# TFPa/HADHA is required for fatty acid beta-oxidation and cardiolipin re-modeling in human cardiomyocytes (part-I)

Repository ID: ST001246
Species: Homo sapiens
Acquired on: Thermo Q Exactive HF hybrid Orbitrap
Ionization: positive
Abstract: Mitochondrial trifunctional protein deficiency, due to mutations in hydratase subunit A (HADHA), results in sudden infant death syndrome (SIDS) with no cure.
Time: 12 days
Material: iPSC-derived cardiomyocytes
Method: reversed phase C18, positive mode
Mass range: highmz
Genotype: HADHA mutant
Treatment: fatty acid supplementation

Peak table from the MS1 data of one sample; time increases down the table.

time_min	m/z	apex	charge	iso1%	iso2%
6.61	1211.4437	5.3e4	-	-	-
6.61	1275.9466	5.1e4	2	91	-
6.61	1454.1907	3.4e5	1	104	47
6.61	1218.4819	1.0e5	-	-	-
6.61	1231.9780	9.7e4	-	-	-
6.61	1274.4492	6.6e4	1	106	71
6.61	1236.9576	4.1e4	-	-	-
6.61	1684.2558	4.1e4	1	123	-
6.62	1625.2993	2.9e5	-	-	-
6.62	1626.2769	1.7e5	-	-	-
6.62	1587.2188	1.6e5	-	-	-
6.62	1428.1757	9.4e4	1	91	-
6.62	1572.2358	9.4e4	-	-	-
6.62	1654.2821	9.2e4	-	-	-
6.62	1629.2204	5.9e4	-	-	-
6.62	1602.2379	5.4e4	-	-	-
6.62	1436.1828	5.3e4	1	74	-
6.62	1260.9658	5.1e4	-	-	-
6.62	1261.9315	4.9e4	2	97	-
6.62	1261.4470	4.7e4	-	-	-
6.62	1523.9165	4.7e4	1	82	-
6.62	1677.2387	4.2e4	-	-	-
6.62	1212.9506	4.1e4	-	-	-
6.62	1458.1538	5.6e4	1	58	-
6.62	1288.4557	5.2e4	-	-	-
6.62	1635.7457	5.1e4	-	-	-
6.62	1227.9132	4.7e4	-	-	-
6.62	1534.1548	4.3e4	1	80	-
6.62	1483.1676	7.3e4	1	121	62
6.63	1506.2213	6.1e4	1	107	46
6.63	1617.1869	4.5e4	-	-	-
6.63	1211.7512	6.3e4	-	-	-
6.76	1236.0380	2.0e5	1	78	-
6.76	1421.0949	5.0e4	1	102	52
6.78	1320.0093	5.6e4	1	92	71
6.78	1269.9943	4.4e4	1	88	66
6.79	1413.0884	4.3e4	1	78	65
6.79	1464.1071	4.4e4	-	-	-
6.80	1387.8813	2.9e5	1	78	37
6.80	1463.1059	4.2e4	-	-	-
